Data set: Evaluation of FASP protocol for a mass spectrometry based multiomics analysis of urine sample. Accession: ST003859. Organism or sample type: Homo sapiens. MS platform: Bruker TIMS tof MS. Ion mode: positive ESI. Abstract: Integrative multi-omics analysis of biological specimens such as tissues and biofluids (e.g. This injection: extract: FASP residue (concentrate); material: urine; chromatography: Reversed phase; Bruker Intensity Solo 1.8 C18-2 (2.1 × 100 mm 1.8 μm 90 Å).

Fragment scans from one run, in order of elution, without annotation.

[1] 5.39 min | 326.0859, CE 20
Mz <- c(41.038, 53.038, 55.934, 60.082, 67.043, 70.065, 89.060, 91.052, 95.048, 112.087, 115.075, 120.079, 121.029, 128.060, 148.032, 150.056, 151.094, 160.108, 182.079, 188.071, 196.144, 227.090)
relInt <- c(11, 11, 14, 33, 11, 12, 11, 13, 32, 12, 14, 11, 11, 12, 11, 100, 15, 12, 19, 18, 22, 12)

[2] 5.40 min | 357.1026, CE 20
Mz <- c(41.038, 42.034, 115.055, 124.049, 136.077, 138.064, 147.078, 156.121, 164.105, 169.072, 180.066, 181.071, 182.079, 182.116, 183.064, 183.114, 211.103, 223.084, 229.139, 262.134, 339.092, 340.099)
relInt <- c(30, 41, 23, 33, 20, 27, 17, 17, 40, 18, 30, 100, 57, 27, 68, 40, 17, 30, 26, 17, 22, 20)

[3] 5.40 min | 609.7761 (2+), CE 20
Mz <- c(70.065, 84.044, 132.064, 137.043, 143.080, 229.131, 279.134, 369.080, 436.720, 456.190, 458.184, 525.246, 526.747, 581.766, 598.313, 600.769, 601.269, 604.247, 609.778, 611.329, 617.790, 679.208)
relInt <- c(13, 7, 11, 8, 13, 9, 17, 8, 6, 8, 6, 9, 9, 7, 7, 17, 19, 7, 100, 11, 7, 7)

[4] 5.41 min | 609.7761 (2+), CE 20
Mz <- c(56.679, 70.065, 72.081, 74.025, 132.062, 171.072, 227.098, 279.133, 324.645, 356.153, 418.169, 418.226, 430.186, 482.979, 487.126, 531.782, 562.749, 595.779, 600.780, 602.750, 609.778, 827.279)
relInt <- c(8, 12, 9, 7, 8, 7, 7, 11, 7, 7, 9, 7, 10, 7, 7, 7, 7, 8, 7, 9, 100, 10)

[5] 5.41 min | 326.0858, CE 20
Mz <- c(43.019, 53.038, 56.049, 70.066, 73.028, 85.026, 121.028, 121.969, 122.058, 132.044, 133.029, 133.053, 150.054, 150.087, 151.058, 152.032, 152.071, 162.021, 192.063, 203.090, 244.130, 250.084)
relInt <- c(10, 24, 8, 19, 10, 14, 8, 7, 11, 8, 15, 8, 100, 8, 14, 7, 17, 10, 7, 9, 7, 7)

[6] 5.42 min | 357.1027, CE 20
Mz <- c(42.034, 43.018, 44.049, 55.017, 56.050, 85.028, 109.064, 115.050, 124.050, 133.974, 138.064, 164.107, 180.066, 181.071, 182.080, 183.065, 183.111, 211.109, 214.034, 223.082, 227.100, 247.084)
relInt <- c(11, 12, 14, 10, 12, 8, 15, 11, 40, 10, 10, 23, 10, 100, 11, 10, 30, 10, 10, 22, 10, 10)

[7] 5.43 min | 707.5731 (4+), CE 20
Mz <- c(44.050, 72.081, 129.102, 143.081, 171.077, 242.111, 414.163, 431.189, 478.253, 491.748, 600.272, 609.772, 663.537, 685.362, 699.967, 703.319, 705.307, 705.646, 705.980, 799.362, 799.701, 800.034)
relInt <- c(51, 37, 36, 81, 100, 36, 42, 50, 45, 72, 61, 34, 38, 40, 54, 50, 82, 77, 41, 75, 62, 37)

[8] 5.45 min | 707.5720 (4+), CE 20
Mz <- c(44.049, 86.059, 143.082, 171.075, 190.082, 242.149, 431.186, 491.752, 600.274, 685.358, 700.331, 705.311, 705.642, 705.983, 713.358, 799.368, 799.703, 800.036, 800.372, 879.738, 880.073, 922.886)
relInt <- c(54, 26, 36, 100, 61, 30, 23, 30, 26, 27, 23, 46, 33, 26, 37, 86, 34, 26, 44, 28, 22, 27)

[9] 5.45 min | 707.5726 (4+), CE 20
Mz <- c(44.049, 72.081, 143.081, 171.075, 173.055, 190.083, 270.146, 414.163, 431.189, 600.273, 660.302, 700.000, 703.064, 705.310, 705.646, 705.980, 713.355, 799.366, 799.699, 800.038, 879.734, 880.069)
relInt <- c(61, 36, 40, 100, 32, 48, 36, 29, 41, 55, 30, 43, 63, 40, 35, 45, 59, 54, 86, 87, 42, 55)

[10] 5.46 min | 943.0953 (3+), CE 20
Mz <- c(85.027, 143.079, 202.087, 262.121, 356.173, 366.137, 370.208, 427.193, 431.187, 544.253, 643.291, 668.859, 713.350, 723.537, 795.817, 796.802, 830.067, 854.062, 906.007, 923.388, 943.094, 982.483)
relInt <- c(14, 16, 14, 13, 12, 35, 14, 13, 46, 18, 19, 13, 32, 20, 16, 15, 14, 14, 15, 22, 100, 14)

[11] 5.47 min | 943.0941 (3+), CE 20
Mz <- c(171.074, 186.086, 240.096, 242.114, 258.159, 294.142, 343.118, 366.137, 430.196, 591.217, 657.221, 713.353, 732.562, 757.326, 785.335, 799.364, 867.738, 875.832, 914.369, 943.094, 945.620, 954.493)
relInt <- c(15, 12, 8, 10, 8, 9, 8, 14, 8, 9, 8, 15, 10, 8, 8, 8, 8, 10, 9, 100, 9, 14)

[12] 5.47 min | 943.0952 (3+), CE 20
Mz <- c(129.101, 190.079, 197.039, 204.085, 286.151, 366.140, 430.190, 431.189, 491.736, 515.522, 549.193, 655.252, 685.364, 713.358, 883.982, 905.811, 943.093, 954.967, 956.055, 965.427, 982.482, 997.983)
relInt <- c(19, 18, 18, 20, 17, 17, 15, 40, 16, 14, 13, 14, 13, 14, 17, 16, 100, 15, 15, 15, 25, 15)

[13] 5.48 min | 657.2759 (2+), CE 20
Mz <- c(60.044, 70.066, 110.854, 114.064, 129.101, 144.067, 155.081, 186.072, 201.120, 217.060, 220.115, 274.094, 312.124, 320.656, 338.079, 430.180, 435.136, 440.214, 547.283, 590.553, 657.276, 658.778)
relInt <- c(6, 6, 7, 7, 25, 7, 7, 8, 9, 9, 8, 7, 7, 6, 10, 6, 11, 20, 8, 7, 100, 13)

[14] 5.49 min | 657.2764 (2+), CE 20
Mz <- c(84.056, 84.081, 116.070, 121.026, 129.103, 130.105, 138.054, 155.118, 195.114, 210.109, 274.091, 338.083, 374.117, 384.116, 422.200, 440.212, 506.516, 657.276, 658.777, 659.276, 705.978, 750.770)
relInt <- c(10, 14, 9, 10, 34, 10, 11, 9, 10, 9, 13, 18, 9, 10, 11, 30, 9, 100, 24, 17, 10, 10)

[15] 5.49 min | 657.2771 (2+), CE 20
Mz <- c(44.049, 70.066, 120.081, 129.101, 180.086, 181.100, 209.092, 233.129, 274.095, 318.105, 338.083, 355.056, 435.137, 438.170, 440.211, 516.769, 621.613, 629.053, 655.313, 655.473, 657.277, 660.087)
relInt <- c(16, 33, 15, 66, 22, 15, 14, 15, 17, 18, 50, 14, 15, 14, 44, 15, 21, 18, 15, 16, 100, 15)

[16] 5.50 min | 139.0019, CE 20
Mz <- c(50.015, 51.024, 53.001, 55.018, 55.054, 79.030, 139.001)
relInt <- c(46, 39, 13, 100, 30, 29, 41)

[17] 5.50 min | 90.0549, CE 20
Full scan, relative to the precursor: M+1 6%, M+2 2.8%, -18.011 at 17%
Mz <- c(50.021, 67.188)
relInt <- c(100, 11)

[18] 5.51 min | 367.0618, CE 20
Mz <- c(44.980, 57.057, 62.059, 68.048, 70.065, 72.080, 95.012, 115.051, 122.070, 127.121, 136.061, 138.064, 146.060, 152.033, 170.049, 190.058, 190.084, 191.080, 201.104, 237.062, 311.524, 320.168)
relInt <- c(30, 42, 34, 38, 85, 44, 32, 38, 31, 58, 42, 40, 36, 37, 39, 42, 100, 35, 42, 31, 31, 46)

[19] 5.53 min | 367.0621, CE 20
Mz <- c(44.054, 56.049, 61.010, 70.064, 81.046, 84.084, 110.066, 123.079, 132.078, 136.062, 146.060, 150.088, 157.082, 182.064, 190.087, 191.081, 192.103, 193.103, 194.078, 218.056, 219.097, 220.040)
relInt <- c(47, 34, 34, 36, 31, 36, 32, 48, 47, 46, 38, 45, 34, 33, 100, 62, 53, 39, 32, 34, 32, 34)

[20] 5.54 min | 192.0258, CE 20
Mz <- c(41.038, 41.558, 43.018, 45.438, 53.003, 54.034, 57.071, 68.049, 96.047, 130.064, 141.572)
relInt <- c(94, 17, 60, 17, 65, 87, 100, 90, 87, 46, 17)

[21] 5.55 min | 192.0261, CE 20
Mz <- c(40.018, 52.192, 53.003, 68.050, 119.066, 122.791, 129.045, 130.063, 146.096, 147.101)
relInt <- c(78, 12, 68, 53, 22, 25, 31, 100, 58, 40)

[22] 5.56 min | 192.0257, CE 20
Mz <- c(41.040, 45.033, 50.015, 53.038, 67.023, 107.061, 130.064, 131.072, 132.082, 145.077, 146.097, 147.086, 147.100, 148.057, 164.105)
relInt <- c(27, 40, 31, 97, 5, 29, 48, 28, 14, 21, 100, 27, 28, 20, 21)

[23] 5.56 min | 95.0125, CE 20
Mz <- c(40.018, 41.037, 50.015, 51.023, 53.002, 54.009, 74.368, 95.013)
relInt <- c(21, 17, 23, 21, 100, 15, 4, 17)

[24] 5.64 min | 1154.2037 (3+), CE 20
Mz <- c(155.077, 168.064, 183.150, 211.144, 216.098, 217.104, 256.088, 273.118, 286.175, 298.153, 326.145, 344.154, 381.212, 456.245, 457.245, 622.793, 851.424, 954.383, 1010.161, 1033.456, 1154.200, 1156.002)
relInt <- c(8, 10, 10, 7, 19, 7, 10, 18, 16, 14, 11, 24, 17, 100, 9, 8, 14, 8, 7, 8, 50, 7)

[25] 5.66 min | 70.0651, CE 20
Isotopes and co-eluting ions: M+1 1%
Mz <- c(70.064)
relInt <- c(100)

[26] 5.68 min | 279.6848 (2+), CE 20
Mz <- c(41.039, 42.033, 44.049, 53.038, 56.050, 58.065, 60.081, 70.065, 84.045, 84.079, 107.048, 120.080, 130.049, 147.076, 166.086, 183.148, 206.152, 206.654, 279.684, 306.215, 334.211, 352.219)
relInt <- c(20, 14, 13, 13, 19, 100, 27, 20, 34, 21, 60, 27, 50, 18, 17, 28, 70, 15, 76, 22, 13, 11)

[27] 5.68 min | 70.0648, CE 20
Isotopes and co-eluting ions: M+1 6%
Mz <- c(41.038, 42.033, 50.467, 53.997, 54.010, 56.367, 70.066)
relInt <- c(12, 14, 4, 30, 27, 4, 100)

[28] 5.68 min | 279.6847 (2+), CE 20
Mz <- c(58.065, 60.079, 67.053, 84.044, 84.081, 101.070, 107.048, 120.080, 129.065, 130.049, 130.065, 147.075, 152.069, 166.085, 183.147, 183.651, 206.152, 206.652, 240.168, 279.685, 306.218, 307.219)
relInt <- c(50, 11, 7, 9, 8, 7, 19, 17, 7, 26, 6, 10, 6, 5, 20, 9, 66, 25, 8, 100, 17, 7)

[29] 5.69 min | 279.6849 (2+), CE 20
Mz <- c(41.038, 42.034, 46.065, 58.065, 60.080, 107.048, 120.080, 130.049, 153.612, 175.152, 183.148, 183.651, 195.150, 206.151, 206.652, 240.170, 241.154, 241.174, 279.685, 306.216, 307.219, 334.207)
relInt <- c(10, 10, 7, 60, 23, 8, 38, 13, 7, 7, 29, 13, 8, 68, 9, 20, 9, 8, 100, 45, 9, 8)

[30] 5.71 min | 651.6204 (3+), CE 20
Mz <- c(60.044, 121.027, 126.056, 129.102, 141.064, 167.032, 169.074, 197.045, 201.122, 220.132, 274.091, 292.103, 500.906, 604.306, 604.517, 604.807, 613.801, 685.332, 685.829, 686.329, 830.870, 831.377)
relInt <- c(30, 45, 30, 15, 13, 16, 16, 13, 19, 14, 100, 13, 16, 55, 16, 53, 13, 62, 54, 27, 17, 14)
